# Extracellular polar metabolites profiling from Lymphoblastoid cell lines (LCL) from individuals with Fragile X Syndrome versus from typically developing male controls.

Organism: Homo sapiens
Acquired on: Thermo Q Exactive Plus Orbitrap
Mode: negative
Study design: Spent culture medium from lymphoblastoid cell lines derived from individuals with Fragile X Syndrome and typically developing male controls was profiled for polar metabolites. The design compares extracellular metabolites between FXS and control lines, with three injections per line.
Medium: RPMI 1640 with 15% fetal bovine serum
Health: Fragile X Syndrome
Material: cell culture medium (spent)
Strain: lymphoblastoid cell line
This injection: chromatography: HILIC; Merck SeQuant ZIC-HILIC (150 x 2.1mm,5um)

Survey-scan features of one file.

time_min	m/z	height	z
8.01	162.892	7.1e4	-
8.01	172.957	5.1e4	-
8.02	481.001	2.0e5	1
8.02	282.065	4.9e4	-
8.03	359.120	1.9e5	-
8.03	141.018	1.5e5	-
8.03	169.097	1.0e5	-
8.03	243.055	8.6e4	-
8.03	142.050	7.5e4	-
8.03	190.035	6.7e4	-
8.03	801.834	5.9e4	2
8.03	238.127	5.9e4	-
8.03	109.076	5.5e4	-
8.03	156.066	5.4e4	-
8.03	155.035	5.3e4	-
8.03	252.100	5.0e4	-
8.03	88.011	4.6e4	-
8.03	349.162	4.5e4	-
8.06	283.030	2.9e5	-
8.06	162.076	2.4e5	-
8.06	72.992	2.3e5	-
8.06	96.976	1.9e5	-
8.06	100.932	1.6e5	-
8.06	318.096	1.6e5	-
8.06	283.102	1.4e5	1
8.06	489.001	1.3e5	-
8.06	283.114	1.2e5	-
8.06	297.039	1.0e5	-
8.06	89.020	1.0e5	-
8.06	334.126	8.6e4	-
8.06	282.034	8.3e4	-
8.06	211.073	7.8e4	-
8.06	224.053	7.5e4	-
8.06	212.065	6.0e4	-
8.06	229.976	4.3e4	-
8.06	546.173	3.8e5	-
8.06	484.999	2.3e5	-
8.06	365.090	1.2e5	-
8.06	307.084	8.6e4	-
8.06	268.104	4.6e4	-
8.08	237.124	4.3e5	-
8.08	95.012	3.5e5	-
8.08	486.999	3.3e5	-
8.08	311.169	3.0e5	1
8.08	424.032	2.4e5	-
8.08	261.979	1.7e5	-
8.08	256.095	1.5e5	-
8.08	197.021	1.1e5	-
8.08	297.153	1.1e5	-
8.08	93.044	1.0e5	-
8.08	269.088	9.3e4	-
8.08	139.003	9.2e4	-
8.08	110.043	8.1e4	-
8.08	205.052	7.8e4	-
8.08	176.038	7.1e4	-
8.08	103.039	5.8e4	-
8.08	364.094	5.5e4	-
8.08	387.165	5.5e4	-
8.08	221.154	5.3e4	-
8.08	341.040	5.1e4	-
8.08	534.220	4.8e4	3
8.08	320.029	4.7e4	-
8.08	221.012	4.3e4	-
8.09	486.000	1.5e5	-
8.09	387.152	5.2e4	-
8.11	211.082	4.4e5	-
8.11	171.005	4.0e5	-
8.11	114.933	3.7e5	-
8.11	97.028	2.6e5	-
8.11	220.101	2.5e5	1
8.11	155.065	2.1e5	-
8.11	339.200	1.5e5	1
8.11	298.102	1.2e5	-
8.11	105.018	1.0e5	-
8.11	247.059	9.7e4	-
8.11	161.082	9.0e4	-
8.11	230.104	7.8e4	-
8.11	78.958	7.5e4	-
8.11	356.959	6.0e4	-
8.11	127.002	5.9e4	-
8.11	226.048	5.2e4	-
8.11	342.141	5.2e4	-
8.11	123.044	5.0e4	-
8.11	231.099	4.6e4	-
8.11	141.066	4.3e4	-
8.11	367.124	8.7e4	-
8.11	401.076	8.1e4	-
8.13	99.007	2.8e5	-
8.13	118.926	2.5e5	-
8.13	227.992	1.9e5	-
8.13	82.953	1.3e5	-
8.13	170.996	1.0e5	-
8.13	228.990	9.7e4	-
8.13	417.188	9.1e4	-
8.13	78.917	8.6e4	-
8.13	205.035	8.2e4	-
8.13	89.027	7.3e4	-
8.13	488.003	5.7e4	-
8.13	328.117	5.3e4	-
8.13	239.115	4.4e4	-
8.13	324.946	4.4e4	-
8.13	399.131	3.3e5	1
8.13	265.148	1.1e5	1
8.13	385.116	9.3e4	1
8.13	229.988	7.5e4	-
8.15	129.018	2.2e5	-
8.15	115.039	2.1e5	-
8.15	111.007	2.0e5	-
8.15	159.029	1.7e5	-
8.15	445.083	1.7e5	1
8.15	225.061	1.3e5	-
8.15	239.064	9.6e4	-
8.15	123.008	9.2e4	-
8.15	425.034	4.9e4	-
8.16	398.135	1.0e5	-
8.16	383.065	5.2e4	-
8.16	227.065	4.8e4	-
8.16	444.086	4.3e4	-
8.18	83.012	2.8e5	-
8.18	346.056	2.5e5	1
8.18	187.072	2.4e5	-
8.18	367.081	1.2e5	-
8.18	322.113	9.4e4	-
8.18	197.055	8.8e4	-
8.18	227.104	7.4e4	-
8.18	335.095	6.1e4	-
8.18	126.055	6.0e4	-
8.18	221.067	4.8e4	-
8.20	73.028	2.5e5	-
8.20	198.078	2.0e5	-
8.20	304.978	1.6e5	-
8.20	554.158	1.3e5	-
8.20	300.120	1.1e5	1
8.20	357.152	9.7e4	-
8.20	242.104	8.8e4	-
8.20	402.165	7.0e4	-
8.20	219.175	6.3e4	-
8.20	123.044	6.1e4	-
8.20	535.157	6.1e4	-
8.20	385.092	5.7e4	-
8.20	230.068	5.6e4	-
8.20	555.155	2.5e5	1
8.20	230.986	4.5e4	-
8.22	159.066	4.5e5	-
8.22	186.078	4.5e5	-
8.22	126.002	4.5e5	-
8.22	130.040	4.2e5	-
8.22	105.045	3.6e5	-
8.22	150.066	3.5e5	-
8.22	93.008	2.9e5	-
8.22	172.062	2.8e5	-
8.22	276.987	2.2e5	-
8.22	481.165	2.1e5	1
8.22	193.035	2.1e5	-
8.22	144.056	1.9e5	-
8.22	225.089	1.8e5	-
8.22	145.004	1.8e5	-
8.22	158.046	1.5e5	-
8.22	166.061	1.3e5	-
8.22	94.028	1.3e5	-
8.22	460.172	1.3e5	-
8.22	160.061	1.3e5	-
8.22	119.060	1.2e5	-
8.22	356.051	1.2e5	-
8.22	123.019	1.1e5	-
8.22	361.007	1.0e5	1
8.22	255.100	1.0e5	-
8.22	78.965	9.1e4	-
8.22	323.079	9.1e4	-
8.22	303.982	8.5e4	-
8.22	461.168	8.5e4	-
8.22	97.057	8.4e4	-
8.22	239.105	8.0e4	-
8.22	189.040	7.9e4	-
8.22	240.089	7.9e4	-
8.22	229.084	7.9e4	-
8.22	232.083	7.3e4	-
8.22	358.047	7.1e4	-
8.22	224.094	7.1e4	-
8.22	168.040	7.0e4	-
8.22	217.072	6.8e4	-
8.22	223.073	6.6e4	-
8.22	175.024	6.5e4	-
8.22	253.084	6.3e4	-
8.22	329.087	6.0e4	-
8.22	460.110	5.7e4	-
8.22	403.102	5.5e4	-
8.22	91.930	5.5e4	-
8.22	184.960	5.4e4	-
8.22	268.095	5.4e4	-
8.22	94.037	5.1e4	-
8.22	257.115	4.9e4	-
8.22	246.099	4.8e4	-
8.22	278.116	4.6e4	-
8.23	453.005	8.2e4	1
8.23	451.004	5.9e4	-
8.25	333.111	3.6e5	-
8.25	382.104	3.6e5	-
8.25	218.067	3.2e5	-
8.25	79.956	2.6e5	-
8.25	84.044	2.1e5	-
8.25	314.117	2.1e5	-
8.25	110.023	1.9e5	-
8.25	145.070	1.7e5	-
8.25	242.960	1.7e5	-
8.25	147.067	9.9e4	-
8.25	128.047	9.2e4	-
8.25	259.057	7.8e4	-
8.25	447.006	6.0e4	-
8.25	494.168	5.7e4	-
8.25	432.129	4.9e4	-
8.25	314.103	4.9e4	-
8.25	452.006	4.3e4	-
8.25	495.164	2.0e5	1
8.27	292.059	4.1e5	-
8.27	99.044	3.4e5	-
8.27	267.048	1.8e5	-
8.27	141.018	1.2e5	-
8.27	218.992	8.5e4	-
8.27	280.980	8.3e4	-
8.27	138.019	6.5e4	-
8.27	390.037	6.0e4	-
8.27	110.975	5.4e4	-
8.28	459.170	3.5e5	-
8.28	493.120	3.1e5	-
8.28	381.085	5.1e4	-
8.29	129.055	2.5e5	-
8.29	494.118	1.9e5	-
8.29	125.010	1.9e5	-
8.29	347.051	1.7e5	-
8.29	458.126	1.6e5	1
8.29	315.101	1.5e5	-
8.29	168.014	1.3e5	-
8.29	89.020	1.1e5	-
8.29	627.221	1.1e5	-
8.29	201.997	1.0e5	-
8.29	103.039	1.0e5	-
8.29	201.965	9.6e4	-
8.29	108.044	8.1e4	-
8.29	125.005	7.6e4	-
8.29	661.172	7.2e4	1
8.29	349.046	6.7e4	-
8.29	203.020	6.3e4	-
8.29	117.054	6.2e4	-
8.29	128.071	6.2e4	-
8.29	334.115	6.1e4	-
8.29	438.115	6.0e4	1
8.29	365.136	5.1e4	-
8.29	356.150	5.0e4	-
8.29	450.005	4.8e4	-
8.30	271.004	7.9e4	-
8.30	348.048	4.8e4	-
8.30	330.024	4.3e4	-
8.32	96.976	2.6e5	-
8.32	311.110	1.8e5	-
8.32	332.115	1.2e5	-
8.32	290.088	1.2e5	-
8.32	257.078	1.1e5	1
8.32	191.019	1.0e5	-
8.32	99.055	8.5e4	-
8.32	125.936	5.0e4	-
8.32	293.062	4.7e4	-
8.32	349.095	4.5e4	-
8.32	495.116	1.3e5	1
8.34	132.922	2.9e5	-
8.34	291.131	1.9e5	-
8.34	145.076	1.5e5	-
8.34	180.066	1.5e5	-
8.34	208.984	1.1e5	-
8.34	126.018	1.0e5	-
8.34	164.975	1.0e5	-
8.34	185.041	1.0e5	-
8.34	266.088	6.9e4	-
8.34	233.103	5.3e4	-
8.34	409.041	5.0e4	-
8.35	607.228	6.3e4	-
8.37	101.932	3.0e5	-
8.37	97.039	2.3e5	-
8.37	183.986	1.8e5	-
8.37	188.056	1.7e5	-
8.37	333.035	1.4e5	-
8.37	99.948	1.2e5	-
8.37	102.931	1.2e5	-
8.37	113.925	1.1e5	-
8.37	453.099	8.8e4	-
8.37	199.002	7.1e4	-
8.37	110.999	6.7e4	-
8.37	117.918	6.6e4	-
8.37	185.117	5.5e4	-
8.37	649.216	5.3e4	-
8.37	184.984	4.9e4	-
8.37	236.077	4.5e4	-
8.37	335.031	5.1e4	-
8.39	244.987	4.3e5	-
8.39	116.920	2.6e5	-
8.39	98.938	1.4e5	-
8.39	200.056	9.7e4	-
8.39	255.114	7.5e4	1
8.39	180.992	5.9e4	-
8.39	170.045	5.6e4	-
8.39	127.075	4.9e4	-
8.39	141.066	4.8e4	-
8.41	452.096	3.4e5	-
8.41	95.024	3.2e5	-
8.41	143.107	2.5e5	-
8.41	96.008	2.4e5	-
8.41	445.154	1.3e5	1
8.41	479.104	1.3e5	-
8.41	108.055	1.0e5	-
8.41	228.089	9.1e4	-
8.41	188.103	8.9e4	-
8.41	319.027	8.8e4	-
8.41	191.056	8.7e4	-
8.41	243.100	7.1e4	-
8.41	237.089	6.9e4	-
8.41	480.103	6.8e4	-
8.41	93.044	6.4e4	-
8.41	277.115	6.3e4	-
8.41	613.206	5.9e4	1
8.41	481.100	5.6e4	1
8.41	266.116	5.4e4	-
8.41	243.062	5.3e4	-
8.41	252.100	5.1e4	-
8.41	240.089	5.0e4	-
8.41	244.083	4.8e4	-
8.41	223.073	4.7e4	-
8.41	232.084	4.6e4	-
8.41	224.094	4.4e4	-
8.41	158.081	4.4e4	-
8.42	487.178	1.3e5	1
8.44	293.099	1.1e5	1
8.44	151.984	9.0e4	-
8.44	191.986	8.9e4	-
8.44	128.039	7.2e4	-
8.44	278.043	5.7e4	-
8.46	168.970	3.9e5	-
8.46	253.987	2.2e5	-
8.46	186.981	1.8e5	-
8.46	204.976	1.6e5	-
8.46	260.971	1.1e5	-
8.46	467.149	1.0e5	1
8.46	206.971	7.8e4	-
8.46	169.970	4.5e4	-
8.46	341.109	4.8e4	-
8.46	465.089	4.4e4	-
8.48	132.042	8.4e4	-
8.48	184.960	6.0e4	-
8.48	431.138	5.0e4	1
8.48	319.019	4.3e4	-
8.49	473.163	7.9e4	1
8.49	453.133	4.5e4	1
8.51	216.023	4.5e5	-
8.51	285.082	3.7e5	1
8.51	153.027	1.5e5	-
8.51	173.046	1.2e5	-
8.51	214.073	9.4e4	-
8.51	265.083	6.5e4	-
8.51	207.036	4.8e4	-
8.51	105.018	4.4e4	-
8.53	146.965	2.6e5	-
8.56	121.051	4.1e5	-
8.56	159.067	3.3e5	-
8.56	108.019	1.9e5	-
8.56	162.066	1.9e5	-
8.56	149.046	1.5e5	-
8.56	216.089	1.2e5	-
8.56	161.082	7.8e4	-
8.56	160.062	6.9e4	-
8.56	204.088	6.6e4	-
8.56	174.078	6.1e4	-
8.56	140.045	5.2e4	-
8.58	171.067	3.9e5	-
8.58	157.051	3.4e5	-
8.58	133.051	3.1e5	-
8.58	130.040	2.7e5	-
8.58	147.067	2.4e5	-
8.58	110.035	1.8e5	-
8.58	324.094	1.8e5	-
8.58	172.062	1.7e5	-
8.58	300.081	1.1e5	-
8.58	210.078	1.0e5	-
8.58	404.105	1.0e5	1
8.58	201.077	9.3e4	-
8.58	138.066	9.0e4	-
8.58	152.045	8.9e4	-
8.58	314.097	7.2e4	-
8.58	151.050	7.0e4	-
8.58	172.957	7.0e4	-
8.58	92.928	6.4e4	-
8.58	174.066	6.1e4	-
8.58	200.093	6.1e4	-
8.58	162.077	6.0e4	-
8.58	164.082	5.9e4	-
8.58	158.035	5.8e4	-
8.58	89.013	5.6e4	-
8.58	158.071	5.5e4	-
8.58	199.062	5.1e4	-
8.58	310.077	4.4e4	-
8.60	231.023	1.7e5	1
8.60	74.992	1.7e5	-
